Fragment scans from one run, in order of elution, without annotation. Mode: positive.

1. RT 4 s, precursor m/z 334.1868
- 97.056   349
- 99.116   202
- 101.111   297
- 109.132   147
- 111.070   233
- 113.148   236
- 115.068   317
- 123.105   150
- 125.075   62
- 127.029   70
- 131.011   123
- 137.130   50
- 139.103   111
- 141.163   123
- 149.069   218
- 153.143   48
- 155.192   105
- 157.119   175
- 167.124   148
- 169.131   292
- 171.034   387
- 173.094   38
- 181.217   45
- 187.162   57
- 204.189   80
- 227.149   47
- 247.206   43
- 249.095   52
- 257.198   112
- 267.246   53
- 271.055   69
- 274.271   69
- 289.265   47
- 298.973   306
- 316.108   220
- 317.129   1000

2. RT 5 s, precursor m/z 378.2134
- 99.078   228
- 101.101   173
- 111.079   73
- 113.084   181
- 115.141   279
- 123.046   189
- 127.140   53
- 137.101   97
- 141.173   76
- 142.091   95
- 155.044   94
- 157.105   122
- 170.936   86
- 179.139   86
- 244.829   54
- 248.109   203
- 250.210   55
- 259.200   64
- 269.074   61
- 275.173   50
- 287.273   57
- 291.130   118
- 292.982   102
- 304.185   71
- 315.187   121
- 318.361   149
- 320.236   110
- 333.193   60
- 334.245   60
- 335.795   78
- 337.269   67
- 342.210   68
- 343.224   354
- 359.425   59
- 360.240   603
- 361.180   1000

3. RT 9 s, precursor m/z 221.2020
- 109.114   62
- 111.009   37
- 123.102   57
- 125.105   81
- 135.088   39
- 147.051   33
- 161.151   90
- 163.099   112
- 164.158   35
- 175.193   228
- 177.175   51
- 179.126   103
- 189.216   43
- 193.246   107
- 203.128   1000
- 204.139   69

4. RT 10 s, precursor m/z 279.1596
- 109.125   32
- 123.131   53
- 137.121   44
- 149.027   177
- 151.135   74
- 167.037   34
- 191.113   64
- 201.204   38
- 203.170   84
- 205.071   887
- 217.229   44
- 219.149   126
- 221.219   102
- 233.250   106
- 235.129   54
- 237.243   72
- 243.132   133
- 251.188   50
- 261.162   1000
- 262.287   33

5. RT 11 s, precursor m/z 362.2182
- 97.118   101
- 99.029   127
- 111.152   43
- 113.066   157
- 115.136   55
- 123.108   69
- 141.088   57
- 157.168   128
- 181.231   43
- 213.073   46
- 232.259   63
- 267.235   39
- 285.122   56
- 299.207   109
- 301.158   57
- 302.296   69
- 303.163   70
- 316.227   39
- 317.308   61
- 327.127   191
- 343.267   93
- 344.335   348
- 345.187   1000
- 362.222   343

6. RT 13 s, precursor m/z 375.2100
- 111.065   68
- 137.172   83
- 139.129   53
- 183.006   42
- 197.189   50
- 211.106   81
- 223.028   47
- 229.136   62
- 230.946   45
- 247.147   57
- 255.048   89
- 259.234   48
- 263.198   64
- 271.230   75
- 273.207   45
- 275.162   59
- 276.287   50
- 280.801   46
- 287.041   69
- 289.137   92
- 298.223   125
- 312.303   50
- 314.872   172
- 317.229   210
- 318.137   43
- 319.153   172
- 329.268   138
- 331.149   217
- 333.119   105
- 334.161   66
- 339.236   101
- 340.245   87
- 345.239   67
- 347.267   60
- 357.204   1000
- 358.119   473

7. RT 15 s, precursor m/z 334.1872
- 95.113   62
- 97.075   348
- 99.027   173
- 101.052   359
- 109.122   202
- 113.082   361
- 115.025   323
- 123.101   155
- 125.146   99
- 127.106   47
- 129.060   50
- 131.060   68
- 140.993   148
- 149.107   251
- 153.087   94
- 155.131   128
- 157.055   211
- 167.028   164
- 169.093   257
- 171.200   386
- 173.078   59
- 181.073   39
- 204.258   53
- 225.222   42
- 229.075   53
- 241.124   39
- 243.170   54
- 257.135   155
- 271.112   69
- 274.165   81
- 288.150   41
- 289.270   64
- 299.041   199
- 316.167   360
- 317.085   1000
- 334.187   352

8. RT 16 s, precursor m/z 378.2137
- 97.065   728
- 99.044   1000
- 115.076   364
- 123.080   460
- 133.104   330
- 141.092   452
- 155.009   313
- 183.104   312
- 195.067   292
- 256.984   304
- 270.333   325
- 281.118   315
- 304.979   315
- 305.004   277
- 360.100   423
- 360.213   478

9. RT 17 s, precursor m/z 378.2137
- 95.122   96
- 98.118   92
- 99.137   440
- 101.111   158
- 111.126   176
- 113.118   262
- 115.112   164
- 123.110   120
- 125.079   102
- 137.164   82
- 139.090   170
- 142.034   96
- 153.091   129
- 157.202   204
- 159.135   101
- 165.179   98
- 169.199   85
- 170.054   95
- 171.104   145
- 181.111   75
- 222.236   69
- 234.195   76
- 243.164   79
- 248.195   139
- 278.312   67
- 293.061   131
- 304.328   84
- 316.287   64
- 318.225   266
- 319.200   83
- 320.199   141
- 332.337   90
- 334.190   96
- 343.155   339
- 360.137   1000
- 361.229   879

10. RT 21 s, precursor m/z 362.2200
- 99.124   104
- 101.107   51
- 111.151   77
- 113.087   95
- 115.141   96
- 157.038   129
- 169.200   48
- 181.203   57
- 232.211   66
- 249.147   34
- 277.180   37
- 285.154   35
- 295.050   44
- 298.818   57
- 302.258   65
- 303.130   85
- 319.177   42
- 327.099   238
- 344.376   189
- 345.191   1000
- 345.807   30

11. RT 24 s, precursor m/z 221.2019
- 97.129   34
- 125.138   32
- 161.157   226
- 163.169   162
- 165.195   70
- 177.215   33
- 179.177   115
- 180.143   40
- 193.103   194
- 203.161   1000
- 204.140   67

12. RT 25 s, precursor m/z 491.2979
- 165.155   50
- 213.132   79
- 223.195   51
- 269.138   58
- 271.117   78
- 273.271   61
- 285.164   90
- 295.094   56
- 301.196   56
- 313.043   54
- 317.292   70
- 343.231   90
- 345.184   85
- 371.267   147
- 377.227   74
- 387.141   49
- 391.276   112
- 393.229   111
- 403.237   259
- 407.115   88
- 414.031   87
- 415.048   69
- 417.451   49
- 429.416   64
- 430.263   97
- 431.239   310
- 432.086   63
- 433.176   325
- 435.256   52
- 445.283   97
- 446.985   232
- 455.267   139
- 456.277   130
- 461.529   84
- 473.224   1000
- 474.318   381

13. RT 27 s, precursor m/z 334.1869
- 95.125   70
- 97.027   349
- 99.014   223
- 101.037   417
- 109.140   351
- 111.110   104
- 113.044   364
- 115.117   407
- 123.122   193
- 131.161   74
- 137.106   81
- 139.116   56
- 141.078   116
- 149.050   278
- 155.131   69
- 157.068   201
- 165.066   65
- 167.054   217
- 168.998   306
- 171.092   529
- 181.227   59
- 183.158   94
- 204.164   101
- 229.144   68
- 241.068   70
- 247.256   62
- 249.123   54
- 257.160   152
- 267.186   103
- 271.206   106
- 274.221   79
- 289.353   53
- 298.973   339
- 302.190   53
- 316.086   386
- 317.127   1000

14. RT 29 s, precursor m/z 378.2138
- 97.124   331
- 99.116   247
- 111.082   182
- 113.103   191
- 115.104   309
- 123.153   179
- 141.102   171
- 142.158   62
- 153.021   50
- 155.062   132
- 157.085   129
- 171.191   68
- 183.042   63
- 189.110   59
- 221.156   52
- 225.173   50
- 235.075   50
- 245.121   59
- 248.191   150
- 249.113   58
- 251.215   54
- 292.337   55
- 293.041   75
- 294.208   76
- 315.319   124
- 318.256   224
- 320.167   108
- 332.267   95
- 333.191   91
- 336.337   75
- 337.186   95
- 342.352   144
- 343.213   309
- 355.125   51
- 360.099   1000
- 361.266   605

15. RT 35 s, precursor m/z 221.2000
- 113.119   101
- 123.138   34
- 125.133   61
- 135.144   51
- 137.156   35
- 147.117   34
- 149.154   40
- 161.160   262
- 163.074   134
- 165.141   76
- 175.151   265
- 177.163   96
- 185.159   40
- 193.173   140
- 203.177   1000

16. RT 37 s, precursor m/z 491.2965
- 123.161   76
- 181.094   68
- 195.116   86
- 244.923   70
- 247.107   70
- 252.286   76
- 285.167   162
- 286.336   121
- 287.165   152
- 288.998   95
- 301.256   75
- 323.218   69
- 343.217   103
- 361.179   170
- 371.181   203
- 385.375   118
- 387.167   113
- 393.347   130
- 395.266   84
- 400.786   156
- 403.366   478
- 407.093   143
- 417.178   234
- 428.306   95
- 429.066   111
- 431.155   305
- 432.404   181
- 433.180   224
- 445.351   176
- 447.219   246
- 449.118   109
- 455.249   81
- 456.284   179
- 472.543   350
- 473.308   1000
- 474.250   535

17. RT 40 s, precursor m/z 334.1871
- 97.124   353
- 99.088   159
- 101.126   383
- 109.033   184
- 111.088   156
- 113.117   270
- 115.077   229
- 123.089   147
- 125.161   43
- 131.072   106
- 137.094   36
- 139.068   79
- 141.067   108
- 149.156   221
- 155.132   107
- 157.072   120
- 167.192   177
- 169.128   393
- 171.197   355
- 173.181   42
- 183.187   39
- 194.942   35
- 204.117   48
- 225.217   38
- 229.152   64
- 239.222   53
- 257.083   130
- 267.195   52
- 271.167   70
- 274.165   91
- 275.211   53
- 277.186   50
- 285.230   57
- 289.218   69
- 298.990   308
- 317.179   1000

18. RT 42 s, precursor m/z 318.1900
- 97.062   114
- 99.097   170
- 101.065   64
- 113.137   69
- 115.144   63
- 125.114   47
- 143.005   31
- 155.034   60
- 157.119   339
- 165.189   40
- 169.157   94
- 203.127   46
- 243.097   101
- 255.283   33
- 258.896   45
- 283.193   113
- 301.152   1000

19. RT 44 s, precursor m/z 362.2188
- 97.118   89
- 99.110   155
- 111.058   78
- 113.065   120
- 115.119   74
- 123.055   82
- 141.153   37
- 153.182   37
- 157.079   106
- 169.130   31
- 171.164   33
- 181.109   50
- 187.029   45
- 215.219   41
- 232.220   66
- 274.183   38
- 275.172   41
- 279.245   36
- 285.263   80
- 295.127   35
- 299.178   69
- 300.160   31
- 302.187   86
- 303.249   85
- 305.187   33
- 306.712   33
- 318.947   57
- 327.158   245
- 344.180   207
- 345.198   1000

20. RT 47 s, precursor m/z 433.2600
- 112.951   89
- 137.057   74
- 141.090   163
- 149.085   91
- 191.079   74
- 197.042   77
- 271.090   139
- 275.061   227
- 288.977   177
- 293.223   72
- 303.126   173
- 313.177   126
- 319.017   82
- 320.937   326
- 322.869   317
- 327.104   83
- 329.126   112
- 331.273   77
- 333.114   123
- 345.015   349
- 356.320   120
- 359.297   134
- 361.397   94
- 370.238   82
- 371.145   67
- 373.176   397
- 374.123   121
- 375.093   207
- 388.986   199
- 391.241   96
- 397.303   159
- 398.338   135
- 399.314   73
- 405.156   66
- 415.189   1000
- 416.286   821

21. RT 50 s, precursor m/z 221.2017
- 111.083   35
- 113.011   38
- 123.086   67
- 125.140   30
- 133.009   38
- 149.164   30
- 161.130   216
- 163.168   203
- 165.126   59
- 175.132   202
- 179.190   160
- 179.896   32
- 185.045   31
- 193.088   178
- 203.176   1000
- 204.086   61

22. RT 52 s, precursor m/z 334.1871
- 97.067   363
- 99.016   172
- 101.039   472
- 109.146   231
- 113.115   278
- 123.034   165
- 125.165   71
- 127.145   72
- 131.076   104
- 137.083   60
- 139.040   46
- 141.027   129
- 143.063   49
- 149.076   279
- 155.175   139
- 157.127   175
- 167.166   206
- 169.041   244
- 171.049   426
- 173.190   54
- 187.094   85
- 204.172   99
- 247.107   64
- 251.103   48
- 257.135   98
- 267.099   63
- 271.256   83
- 274.222   101
- 275.004   58
- 281.253   48
- 283.226   57
- 292.242   47
- 298.359   61
- 299.127   134
- 316.153   414
- 317.184   1000

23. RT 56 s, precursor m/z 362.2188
- 97.121   82
- 99.041   133
- 101.080   39
- 113.155   129
- 123.099   96
- 141.142   59
- 157.113   102
- 232.070   84
- 285.212   41
- 287.262   33
- 299.270   70
- 302.112   92
- 303.140   34
- 319.198   33
- 320.261   48
- 327.264   209
- 344.243   198
- 345.201   1000

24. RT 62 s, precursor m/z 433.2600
- 127.158   120
- 137.115   54
- 149.066   62
- 169.015   59
- 211.134   62
- 223.219   58
- 237.195   57
- 248.042   70
- 271.148   53
- 275.115   176
- 289.093   173
- 293.155   49
- 295.186   68
- 301.082   142
- 303.252   68
- 313.231   145
- 320.969   413
- 322.904   273
- 329.179   51
- 336.998   52
- 345.203   216
- 351.104   76
- 356.344   63
- 359.148   136
- 361.298   125
- 373.016   273
- 374.078   55
- 375.214   235
- 382.133   52
- 387.220   191
- 389.057   126
- 392.165   55
- 397.335   166
- 398.255   93
- 415.178   1000
- 416.181   727

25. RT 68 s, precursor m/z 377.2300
- 100.026   46
- 109.134   69
- 123.113   42
- 144.135   46
- 159.158   34
- 165.080   48
- 191.203   69
- 195.147   34
- 249.114   84
- 251.304   32
- 261.051   35
- 273.125   48
- 275.221   36
- 279.177   51
- 289.173   139
- 292.706   54
- 293.362   37
- 295.189   58
- 300.251   48
- 301.332   34
- 303.121   66
- 305.159   40
- 313.098   51
- 314.052   35
- 315.239   88
- 317.137   416
- 318.143   37
- 319.132   184
- 323.067   63
- 331.279   190
- 333.053   235
- 335.175   123
- 341.173   167
- 349.209   87
- 359.201   1000
- 360.208   372

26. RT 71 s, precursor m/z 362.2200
- 97.096   78
- 99.102   146
- 101.080   51
- 111.150   43
- 113.119   87
- 115.142   49
- 123.066   83
- 136.953   31
- 141.096   46
- 157.066   81
- 181.065   34
- 275.213   32
- 285.165   41
- 299.181   52
- 302.155   108
- 303.145   41
- 311.158   32
- 317.240   41
- 319.210   57
- 327.250   129
- 344.409   205
- 345.202   1000

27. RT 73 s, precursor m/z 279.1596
- 149.084   126
- 151.195   57
- 167.126   55
- 169.174   62
- 191.029   52
- 201.239   62
- 203.243   47
- 205.061   1000
- 217.203   48
- 219.191   198
- 221.032   152
- 223.162   46
- 233.162   149
- 235.219   59
- 237.056   52
- 243.140   154
- 251.208   75
- 261.177   822
- 262.197   48
- 279.156   605

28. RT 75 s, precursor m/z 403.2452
- 123.046   74
- 125.105   73
- 137.108   134
- 183.053   109
- 187.183   68
- 197.047   328
- 199.021   219
- 211.116   97
- 223.193   74
- 245.084   79
- 255.197   166
- 271.113   519
- 273.238   69
- 275.151   88
- 283.229   331
- 287.354   124
- 293.180   82
- 315.071   115
- 317.940   99
- 321.214   65
- 326.265   103
- 329.097   398
- 341.084   193
- 343.141   377
- 345.165   149
- 354.949   65
- 358.980   253
- 359.823   87
- 361.182   152
- 367.326   103
- 368.186   186
- 369.143   104
- 371.161   96
- 372.993   113
- 385.216   1000
- 386.230   820

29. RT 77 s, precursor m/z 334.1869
- 95.095   104
- 97.066   428
- 99.040   262
- 101.012   424
- 109.013   227
- 111.031   161
- 113.026   392
- 115.038   340
- 123.086   171
- 127.152   49
- 131.055   177
- 139.083   137
- 141.129   113
- 145.080   56
- 149.058   175
- 153.142   42
- 155.173   152
- 157.026   118
- 165.108   54
- 167.148   191
- 169.124   205
- 171.186   428
- 173.078   93
- 187.221   57
- 193.248   46
- 204.095   88
- 225.251   42
- 241.171   71
- 247.288   74
- 257.167   108
- 271.243   105
- 274.203   61
- 277.194   53
- 299.159   211
- 316.172   209
- 317.128   1000

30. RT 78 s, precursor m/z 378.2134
- 95.109   149
- 99.073   215
- 101.010   96
- 111.093   103
- 113.071   266
- 115.142   200
- 123.056   129
- 141.154   228
- 155.123   105
- 157.011   253
- 167.206   90
- 169.156   76
- 186.904   59
- 203.176   66
- 234.970   72
- 248.159   243
- 274.233   69
- 277.881   109
- 280.077   87
- 285.275   66
- 290.348   68
- 292.968   74
- 296.996   113
- 302.845   62
- 315.102   98
- 316.201   91
- 318.100   256
- 319.000   98
- 320.267   107
- 332.324   74
- 334.074   97
- 335.149   61
- 342.177   93
- 343.101   280
- 360.185   781
- 361.218   1000

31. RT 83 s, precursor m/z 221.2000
- 111.098   31
- 119.152   34
- 123.104   54
- 125.136   53
- 135.131   45
- 137.107   52
- 149.137   98
- 150.114   94
- 159.167   61
- 161.123   246
- 163.169   211
- 175.155   492
- 176.125   39
- 177.177   35
- 179.057   193
- 185.157   45
- 193.122   132
- 203.108   1000
- 203.982   75

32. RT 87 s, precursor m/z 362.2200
- 97.087   75
- 99.056   135
- 111.063   53
- 113.121   83
- 123.116   77
- 157.034   86
- 169.172   30
- 215.119   32
- 232.246   41
- 285.225   56
- 299.102   84
- 301.247   34
- 302.247   85
- 303.138   32
- 317.082   36
- 319.180   89
- 327.262   251
- 344.349   204
- 345.148   1000

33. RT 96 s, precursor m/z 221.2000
- 111.083   52
- 113.100   99
- 123.059   46
- 135.063   34
- 147.083   58
- 151.190   58
- 159.197   55
- 161.154   135
- 163.213   222
- 164.160   36
- 165.081   78
- 177.214   65
- 179.184   144
- 185.164   36
- 189.120   54
- 193.126   141
- 203.109   1000
- 204.191   63

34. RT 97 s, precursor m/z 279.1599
- 123.112   85
- 149.015   199
- 167.147   52
- 169.135   46
- 177.209   36
- 185.131   34
- 193.050   36
- 203.129   37
- 205.043   1000
- 205.899   33
- 219.151   159
- 220.069   42
- 221.121   114
- 233.230   50
- 235.230   34
- 237.135   51
- 243.204   137
- 251.170   46
- 261.166   783

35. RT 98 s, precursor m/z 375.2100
- 113.084   53
- 123.144   80
- 153.022   68
- 163.196   92
- 175.128   83
- 189.032   50
- 193.185   57
- 197.046   63
- 210.962   50
- 212.041   53
- 227.002   58
- 243.076   62
- 255.277   90
- 271.217   129
- 273.313   91
- 276.988   94
- 287.031   63
- 289.080   88
- 291.140   132
- 293.134   84
- 298.218   93
- 301.224   77
- 303.172   59
- 315.091   381
- 316.082   114
- 317.027   259
- 319.132   226
- 329.252   123
- 331.183   206
- 332.845   72
- 339.098   118
- 347.113   190
- 356.311   103
- 357.164   1000
- 358.205   735
- 359.296   51

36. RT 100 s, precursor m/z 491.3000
- 245.210   55
- 269.194   60
- 283.153   64
- 287.120   48
- 293.108   54
- 303.033   64
- 323.244   83
- 343.260   63
- 345.223   79
- 361.251   120
- 371.197   79
- 375.228   48
- 377.137   58
- 387.296   58
- 391.121   102
- 393.049   108
- 399.390   48
- 402.026   54
- 403.146   272
- 407.126   50
- 415.426   50
- 419.266   56
- 429.165   85
- 430.427   53
- 431.162   158
- 432.082   58
- 433.159   239
- 433.819   56
- 435.102   88
- 446.420   90
- 447.310   102
- 456.325   156
- 461.196   80
- 465.197   49
- 473.221   1000
- 474.325   465

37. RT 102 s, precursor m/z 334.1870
- 97.031   282
- 99.105   194
- 101.043   375
- 111.052   104
- 113.097   254
- 115.145   273
- 123.119   161
- 125.067   84
- 127.077   65
- 129.164   41
- 131.084   99
- 137.066   56
- 139.181   56
- 141.043   159
- 143.172   38
- 145.050   48
- 149.112   263
- 155.167   94
- 157.113   234
- 167.007   140
- 169.029   329
- 171.159   361
- 183.023   44
- 204.225   74
- 215.127   41
- 225.265   43
- 243.179   46
- 257.285   110
- 267.208   56
- 271.212   81
- 274.198   73
- 275.181   37
- 289.253   65
- 299.251   156
- 316.285   229
- 317.164   1000

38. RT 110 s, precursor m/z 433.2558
- 99.136   85
- 123.058   55
- 137.107   52
- 208.991   55
- 253.279   56
- 255.193   62
- 265.196   46
- 267.276   63
- 275.235   97
- 285.045   50
- 289.105   77
- 305.208   75
- 307.355   57
- 311.198   55
- 317.124   58
- 319.026   91
- 320.935   333
- 323.018   80
- 329.208   74
- 333.286   52
- 345.128   194
- 349.069   53
- 359.143   54
- 371.330   70
- 373.089   355
- 375.177   149
- 377.032   53
- 388.190   46
- 389.216   94
- 390.405   110
- 391.292   61
- 397.148   135
- 398.275   181
- 415.243   1000
- 416.270   674
- 424.152   58

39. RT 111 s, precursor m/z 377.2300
- 116.857   707
- 146.991   710
- 169.090   650
- 190.785   860
- 219.024   1000
- 224.903   698
- 359.257   882

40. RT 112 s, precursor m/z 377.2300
- 109.097   37
- 123.099   42
- 125.035   57
- 138.984   59
- 149.193   50
- 169.046   61
- 177.194   34
- 205.123   72
- 211.217   32
- 221.057   49
- 231.122   32
- 265.173   64
- 271.209   33
- 274.811   62
- 277.134   51
- 289.136   168
- 291.099   80
- 297.176   36
- 299.119   83
- 303.160   76
- 305.206   75
- 310.244   41
- 313.375   101
- 315.295   103
- 317.084   219
- 319.239   183
- 331.222   116
- 332.852   212
- 333.984   70
- 335.165   78
- 341.169   132
- 342.139   146
- 347.270   55
- 349.304   84
- 359.225   1000
- 360.168   246

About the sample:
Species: Homo sapiens
MS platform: LTQ Velos ETD
Preparation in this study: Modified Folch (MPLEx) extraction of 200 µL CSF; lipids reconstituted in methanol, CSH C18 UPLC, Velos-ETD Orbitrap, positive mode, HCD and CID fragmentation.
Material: cerebrospinal fluid
Method: lipidomics LC-MS/MS positive mode
Clinical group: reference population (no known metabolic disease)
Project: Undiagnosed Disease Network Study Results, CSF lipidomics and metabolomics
